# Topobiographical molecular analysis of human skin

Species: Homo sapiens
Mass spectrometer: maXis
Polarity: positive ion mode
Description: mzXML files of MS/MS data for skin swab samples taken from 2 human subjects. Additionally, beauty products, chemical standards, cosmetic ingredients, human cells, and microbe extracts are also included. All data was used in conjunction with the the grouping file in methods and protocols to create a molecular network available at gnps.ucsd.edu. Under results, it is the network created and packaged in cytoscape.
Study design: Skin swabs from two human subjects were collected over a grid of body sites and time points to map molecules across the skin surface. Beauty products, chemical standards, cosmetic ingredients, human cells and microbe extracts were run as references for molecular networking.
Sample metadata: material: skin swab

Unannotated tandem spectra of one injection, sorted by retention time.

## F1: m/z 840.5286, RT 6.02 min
135.080   73; 160.089   47; 169.090   49; 202.027   49; 216.097   47;
233.192   100; 296.927   45; 356.925   47; 365.133   67; 491.343   53;
495.097   59; 502.044   61; 578.304   49; 595.344   55; 665.456   49;
711.434   53; 803.522   55; 823.538   80

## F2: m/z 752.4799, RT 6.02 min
107.050   34; 121.062   64; 233.187   87; 255.167   42; 277.210   64;
291.206   40; 304.171   37; 364.207   36; 365.135   61; 373.275   34;
387.211   36; 409.164   34; 470.249   37; 555.353   39; 623.335   34;
653.326   43; 735.480   85; 736.491   100

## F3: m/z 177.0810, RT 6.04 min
105.032   100; 106.035   21; 123.042   22; 135.040   4; 147.071   3;
165.991   4

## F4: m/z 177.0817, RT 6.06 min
105.032   100; 106.035   14; 106.992   5; 107.033   6; 123.042   33;
124.041   6; 137.091   6; 160.996   6

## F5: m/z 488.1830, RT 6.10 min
105.032   10; 123.044   2; 177.089   11; 178.095   4; 183.097   2;
226.084   8; 257.068   10; 258.069   2; 275.078   15; 317.130   100;
318.134   12; 319.131   3; 361.095   2; 379.105   5; 385.115   6;
457.173   22; 458.173   7

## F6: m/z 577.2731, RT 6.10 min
93.066   22; 105.033   26; 108.050   14; 114.095   15; 131.082   14;
132.113   14; 137.058   14; 170.105   15; 177.089   100; 178.091   15;
209.045   18; 255.154   33; 317.129   27; 362.131   16; 365.131   33;
377.193   26; 405.217   15; 549.758   15

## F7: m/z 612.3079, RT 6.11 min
105.032   32; 111.042   23; 177.089   100; 178.092   11; 201.110   7;
273.167   38; 274.173   7; 317.128   29; 318.139   6; 377.195   49;
378.194   12; 395.203   7; 401.214   42; 402.215   11; 473.271   17;
474.273   7; 577.297   21; 595.311   11

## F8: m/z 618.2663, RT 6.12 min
105.033   42; 109.061   27; 133.097   27; 163.067   47; 174.061   31;
201.110   62; 275.072   58; 317.129   48; 317.154   26; 318.130   30;
362.118   47; 438.350   34; 447.201   35; 449.243   26; 601.324   100;
602.315   35; 602.393   37; 616.011   27

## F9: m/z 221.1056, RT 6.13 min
99.039   6; 101.021   7; 105.032   100; 106.034   6; 106.073   6;
116.999   7; 119.085   6; 157.048   6; 160.991   21; 163.072   45;
173.045   6; 178.999   28; 197.009   7; 200.054   7; 202.978   6;
209.021   11; 215.022   27; 219.030   12

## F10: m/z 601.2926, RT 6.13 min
101.057   21; 109.104   7; 111.042   21; 129.054   14; 137.095   11;
163.073   9; 183.100   8; 201.110   100; 202.110   7; 261.104   9;
320.146   12; 335.195   9; 362.125   8; 365.134   33; 366.134   10;
401.219   10; 428.118   9; 583.340   7

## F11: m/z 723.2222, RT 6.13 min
104.072   2; 163.073   2; 378.227   2; 381.108   100; 382.111   27;
383.110   13; 384.112   3; 428.297   2; 471.082   2; 518.146   3;
555.269   4; 569.194   2; 719.518   3

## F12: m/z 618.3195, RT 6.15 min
94.064   6; 101.058   11; 111.042   35; 129.054   16; 137.095   12;
138.093   6; 183.112   7; 201.112   26; 255.150   8; 273.165   7;
362.127   6; 365.139   12; 366.164   6; 438.354   8; 439.348   8;
601.321   100; 602.322   40; 603.325   12

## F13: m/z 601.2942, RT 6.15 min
101.060   14; 111.041   21; 134.072   8; 137.095   7; 163.071   10;
201.110   80; 261.109   37; 261.160   9; 365.134   100; 366.131   19;
373.678   7; 404.141   8; 409.245   7; 415.182   8; 480.161   7;
487.249   7; 585.414   7; 598.326   10

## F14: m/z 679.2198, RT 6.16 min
337.103   46; 338.106   9; 365.134   100; 366.138   16; 367.138   4

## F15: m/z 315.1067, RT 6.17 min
105.032   19; 106.030   5; 121.100   4; 149.058   100; 150.061   12;
151.142   5; 160.029   6; 177.088   15; 179.184   6; 191.140   5;
195.183   4; 215.128   4; 219.209   5; 245.227   5; 266.907   4;
274.100   6; 313.112   5; 313.163   5

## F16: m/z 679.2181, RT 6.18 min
319.197   2; 337.103   46; 337.201   3; 338.104   11; 365.133   100;
366.136   27; 367.142   3

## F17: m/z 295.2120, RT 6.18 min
105.066   12; 107.084   13; 117.066   11; 135.113   12; 147.115   10;
148.114   9; 149.131   17; 151.109   24; 171.100   9; 179.141   10;
181.123   11; 193.122   11; 231.213   11; 241.191   12; 249.218   18;
259.207   12; 277.214   100; 278.216   13

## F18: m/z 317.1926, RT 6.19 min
97.100   11; 105.031   25; 106.036   10; 111.084   6; 111.117   5;
121.098   5; 147.124   6; 149.058   100; 150.061   20; 150.134   5;
151.061   7; 177.086   12; 178.090   14; 179.139   5; 180.189   5;
245.227   5; 263.230   7; 273.084   5

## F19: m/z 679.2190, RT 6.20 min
320.185   2; 337.102   40; 338.104   13; 339.107   3; 365.134   100;
366.137   20; 367.141   4

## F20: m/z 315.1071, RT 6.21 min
81.917   5; 105.032   33; 111.111   6; 125.093   6; 139.001   5;
149.020   8; 149.058   100; 150.062   15; 169.118   5; 177.090   13;
178.092   12; 181.194   5; 207.169   5; 208.180   5; 226.121   5;
277.223   5; 313.160   17; 313.272   5

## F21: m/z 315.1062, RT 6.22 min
91.052   3; 105.032   30; 106.037   4; 133.095   4; 141.091   4;
149.021   6; 149.058   100; 150.027   6; 150.061   9; 151.067   3;
154.129   3; 167.100   3; 177.087   16; 178.073   4; 178.094   5;
245.226   5; 280.051   4; 313.158   6

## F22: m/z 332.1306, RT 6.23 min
91.055   4; 93.069   4; 103.905   4; 105.032   30; 106.034   4;
107.052   4; 116.112   4; 122.063   4; 148.892   5; 149.058   100;
149.108   2; 150.063   11; 151.098   4; 177.075   5; 209.059   4;
225.166   4; 236.165   6; 330.260   4

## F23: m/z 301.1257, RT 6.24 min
105.035   54; 106.035   34; 113.059   38; 131.089   36; 165.132   28;
177.091   100; 220.996   30; 229.124   29; 232.258   29; 241.122   36;
245.075   30; 246.081   32; 251.203   26; 263.239   28; 264.234   30;
275.145   30; 276.165   34; 295.083   29

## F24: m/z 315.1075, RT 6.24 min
105.032   39; 106.032   10; 109.042   7; 121.098   6; 123.045   7;
133.097   6; 141.126   7; 149.058   100; 150.059   10; 151.061   12;
165.124   6; 175.146   6; 177.089   16; 184.015   7; 278.220   6;
296.242   6; 298.285   7; 313.152   11

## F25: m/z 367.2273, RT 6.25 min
243.096   5; 365.134   100

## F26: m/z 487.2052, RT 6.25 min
137.058   45; 149.142   45; 155.085   62; 164.078   49; 168.945   49;
199.133   53; 211.062   51; 225.987   45; 264.121   53; 311.113   49;
341.122   49; 371.222   51; 398.231   51; 398.783   49; 421.244   49;
453.360   66; 466.372   53; 485.321   100

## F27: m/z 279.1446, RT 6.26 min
121.027   14; 122.030   4; 149.021   100; 150.025   10; 151.028   2;
205.084   3

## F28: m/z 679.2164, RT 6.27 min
125.097   4; 253.074   4; 253.161   4; 272.086   4; 337.102   56;
338.108   19; 353.197   5; 355.218   5; 365.133   100; 366.135   22;
366.217   4; 392.133   4; 417.686   4; 457.251   5; 481.717   5;
485.236   8; 502.186   4; 502.364   4

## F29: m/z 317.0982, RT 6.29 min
101.023   8; 105.031   34; 106.032   11; 149.058   100; 150.060   10;
151.058   7; 163.004   12; 197.012   8; 204.050   7; 222.991   7;
248.065   8; 251.083   8; 260.052   8; 270.109   7; 280.230   7;
288.120   9; 298.140   9; 301.138   10

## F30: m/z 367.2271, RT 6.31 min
365.134   100

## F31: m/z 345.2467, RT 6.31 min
101.058   4; 105.032   62; 106.036   5; 111.040   8; 115.056   4;
120.087   4; 127.147   3; 129.054   21; 130.058   5; 163.073   100;
164.077   12; 191.102   3; 233.032   6; 255.193   15; 256.203   4;
257.216   4; 296.690   5; 335.203   4

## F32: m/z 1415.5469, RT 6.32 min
321.225   38; 333.182   34; 414.235   37; 438.190   40; 843.473   36;
1055.484   53; 1116.588   34; 1175.545   37; 1235.547   64; 1237.521   37;
1295.568   63; 1296.565   63; 1298.587   41; 1355.580   53; 1356.603   100;
1357.586   84; 1411.618   45; 1411.671   36

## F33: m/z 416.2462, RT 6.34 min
133.086   9; 141.109   7; 149.023   8; 151.095   14; 153.005   8;
160.114   9; 163.075   8; 178.087   9; 199.166   7; 233.186   7;
319.282   100; 320.285   20; 369.225   7; 375.286   8; 393.145   7;
394.214   10; 401.184   8; 401.215   11

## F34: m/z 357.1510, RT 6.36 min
91.054   5; 105.031   27; 106.038   4; 119.048   10; 120.050   5;
128.113   5; 135.040   4; 163.074   100; 164.075   4; 177.090   23;
178.089   5; 183.099   4; 255.085   4; 270.211   6; 275.171   4;
319.218   5; 337.235   5; 354.260   5

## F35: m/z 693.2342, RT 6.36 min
91.055   10; 135.103   10; 149.079   10; 149.096   9; 152.138   9;
163.107   9; 181.103   10; 227.133   9; 244.170   9; 245.099   9;
307.168   9; 337.102   34; 365.139   12; 379.148   100; 380.151   37;
648.386   10; 658.331   9; 691.379   10

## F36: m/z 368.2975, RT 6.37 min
105.035   4; 106.085   72; 107.086   8; 136.082   3; 145.105   5;
161.135   4; 163.073   4; 205.199   4; 227.124   5; 307.261   9;
308.261   6; 309.105   4; 326.089   5; 327.201   4; 350.303   12;
365.134   7; 366.016   4; 366.137   100

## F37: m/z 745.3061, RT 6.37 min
101.057   72; 105.031   55; 111.042   49; 143.086   38; 177.090   100;
201.107   38; 233.059   43; 251.087   38; 338.103   58; 365.138   58;
376.250   38; 379.149   49; 423.197   49; 530.766   42; 545.225   38;
602.325   40; 742.394   49; 743.447   48

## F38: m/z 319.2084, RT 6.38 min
106.038   57; 119.052   59; 133.095   57; 149.054   100; 176.113   59;
178.092   54; 190.089   57; 226.950   73; 229.043   81; 261.112   57;
267.160   70; 302.209   51; 316.001   68

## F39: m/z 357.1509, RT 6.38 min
91.057   4; 105.031   17; 107.041   4; 116.108   4; 119.048   10;
139.079   4; 161.074   4; 163.073   100; 177.090   24; 178.093   7;
193.194   3; 197.188   4; 247.236   4; 248.893   4; 280.227   6;
287.112   4; 338.212   4; 355.281   4

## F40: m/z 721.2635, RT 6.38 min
105.032   29; 123.042   12; 177.088   77; 178.091   21; 201.111   52;
365.132   74; 366.139   15; 377.193   43; 378.195   22; 379.150   100;
380.149   27; 401.213   36; 402.219   18; 529.262   22; 577.299   45;
578.295   15; 705.479   17; 706.473   16

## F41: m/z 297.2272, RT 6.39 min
95.082   6; 109.099   7; 123.116   6; 153.126   11; 154.129   8;
169.157   29; 177.088   8; 183.136   100; 184.139   16; 195.142   6;
233.226   17; 234.229   6; 251.235   48; 252.237   13; 257.241   6;
261.221   16; 279.229   31; 280.232   10

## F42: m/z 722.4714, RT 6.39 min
91.054   14; 111.041   13; 177.088   24; 178.095   15; 263.146   14;
365.132   67; 366.137   15; 377.195   23; 379.148   100; 380.156   38;
382.119   19; 401.221   31; 495.070   13; 577.297   17; 643.202   13;
705.470   57; 706.481   21; 708.484   13

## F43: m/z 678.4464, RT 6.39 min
193.055   3; 229.143   4; 265.062   3; 291.230   4; 337.103   48;
338.107   14; 349.177   3; 365.133   100; 366.136   21; 367.137   5;
368.136   4; 379.147   6; 380.152   4; 535.306   3; 661.453   9;
662.444   6; 675.403   4; 676.394   3

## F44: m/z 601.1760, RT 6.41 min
105.029   13; 112.083   20; 138.090   18; 149.056   13; 189.038   13;
221.135   13; 229.127   12; 233.075   18; 261.107   21; 295.679   12;
353.194   13; 365.134   100; 366.133   37; 422.360   32; 423.357   14;
584.437   23; 594.907   18; 598.384   18

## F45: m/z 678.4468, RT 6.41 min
133.085   6; 135.084   5; 149.093   3; 265.992   3; 291.233   3;
320.758   3; 337.103   51; 338.106   6; 339.150   3; 365.134   100;
366.138   24; 367.257   3; 379.151   5; 415.203   3; 498.584   3;
661.453   12; 662.462   7; 663.452   4

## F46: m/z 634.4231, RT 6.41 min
121.065   14; 133.084   22; 177.085   17; 191.145   21; 219.118   19;
231.175   14; 247.201   15; 255.164   19; 291.238   18; 337.102   79;
339.160   16; 345.169   15; 364.101   16; 365.134   18; 491.275   16;
617.424   100; 618.424   54; 619.428   26

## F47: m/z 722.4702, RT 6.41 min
92.058   8; 105.070   7; 126.102   8; 183.204   8; 309.185   9;
365.133   48; 366.139   10; 379.148   100; 380.154   21; 381.105   10;
381.194   8; 399.251   9; 487.233   10; 557.238   8; 576.923   10;
705.467   8; 706.486   20; 720.451   8

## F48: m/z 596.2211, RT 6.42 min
105.033   56; 105.070   15; 149.058   75; 150.062   26; 163.073   100;
164.077   30; 177.083   19; 193.084   21; 194.085   30; 298.165   16;
320.228   22; 341.103   38; 365.134   22; 365.180   20; 369.134   27;
561.385   18; 579.203   16; 593.322   18

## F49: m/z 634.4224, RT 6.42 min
133.084   32; 146.103   11; 147.078   13; 149.095   15; 177.110   27;
221.134   13; 247.201   15; 265.164   13; 291.229   14; 335.259   26;
337.105   45; 338.103   13; 377.202   13; 454.343   13; 491.286   13;
617.422   100; 618.427   78; 632.427   12

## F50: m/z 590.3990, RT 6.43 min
132.091   11; 177.108   35; 223.165   13; 247.202   14; 251.172   12;
265.168   12; 291.228   18; 301.273   12; 318.253   13; 332.058   14;
335.256   12; 379.154   14; 447.254   23; 467.325   12; 573.395   100;
574.403   44; 575.398   14; 582.865   12

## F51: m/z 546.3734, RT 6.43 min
133.065   7; 133.083   20; 177.111   23; 221.137   7; 265.162   9;
273.222   7; 289.263   7; 315.179   8; 335.258   17; 337.108   11;
338.102   8; 403.228   15; 404.235   8; 434.275   8; 509.342   7;
529.371   100; 530.375   29; 532.387   7

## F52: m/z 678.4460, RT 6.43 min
119.050   2; 125.093   3; 149.057   4; 163.071   3; 175.096   2;
181.095   2; 205.119   3; 247.202   4; 262.137   3; 293.228   3;
336.270   3; 337.103   60; 338.105   8; 365.134   100; 366.136   27;
367.135   5; 661.435   4; 662.463   4

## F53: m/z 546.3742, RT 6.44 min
131.068   8; 133.067   7; 133.084   34; 177.109   11; 209.115   13;
221.136   12; 235.133   10; 247.202   8; 291.227   14; 315.180   7;
335.256   18; 336.255   9; 337.101   20; 403.231   35; 405.227   9;
529.369   100; 530.373   46; 531.379   12

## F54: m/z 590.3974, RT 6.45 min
121.063   21; 121.100   16; 131.068   24; 132.085   14; 165.091   14;
166.946   14; 167.100   14; 171.060   14; 175.093   14; 209.125   14;
210.115   14; 221.139   27; 244.123   14; 291.226   21; 335.256   31;
447.256   27; 573.394   100; 574.402   43

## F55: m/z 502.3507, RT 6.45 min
93.070   6; 98.976   5; 105.031   6; 121.063   11; 133.085   10;
135.080   5; 149.055   6; 165.087   6; 177.112   9; 227.124   6;
247.203   9; 291.225   9; 298.731   5; 335.255   8; 359.205   48;
360.208   11; 485.345   100; 486.349   42

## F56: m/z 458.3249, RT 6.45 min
95.085   6; 117.064   7; 121.065   11; 133.085   9; 147.080   13;
165.068   6; 165.087   8; 209.118   15; 220.081   7; 291.232   15;
315.176   100; 316.176   18; 317.182   7; 363.304   13; 392.168   7;
441.316   53; 442.325   20; 456.312   9

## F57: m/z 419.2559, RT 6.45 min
105.032   43; 117.093   7; 130.980   8; 163.073   100; 164.076   8;
166.089   7; 177.112   8; 186.113   7; 199.127   9; 239.138   12;
301.135   7; 302.167   8; 339.175   11; 341.265   7; 353.201   10;
399.286   8; 401.208   18; 417.187   13

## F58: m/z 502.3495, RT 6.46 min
119.046   12; 121.065   12; 133.086   16; 177.110   17; 261.112   9;
291.228   13; 331.225   11; 335.252   11; 337.029   8; 359.202   42;
360.213   8; 361.206   10; 407.331   32; 408.342   9; 425.298   9;
485.344   100; 486.346   29; 487.347   8

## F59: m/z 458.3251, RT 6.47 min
119.048   6; 121.062   7; 143.103   6; 165.090   11; 177.106   8;
198.138   6; 201.113   9; 209.115   7; 227.124   9; 247.200   8;
291.233   18; 309.085   6; 315.178   100; 316.182   19; 434.063   8;
441.319   68; 442.322   33; 443.332   6

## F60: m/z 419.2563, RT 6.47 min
105.032   47; 121.098   8; 127.151   8; 149.020   7; 163.073   100;
164.077   14; 168.922   8; 221.114   7; 232.128   7; 269.133   11;
352.914   8; 369.722   9; 371.205   10; 377.156   8; 401.213   9;
416.244   8; 417.186   9; 417.267   8
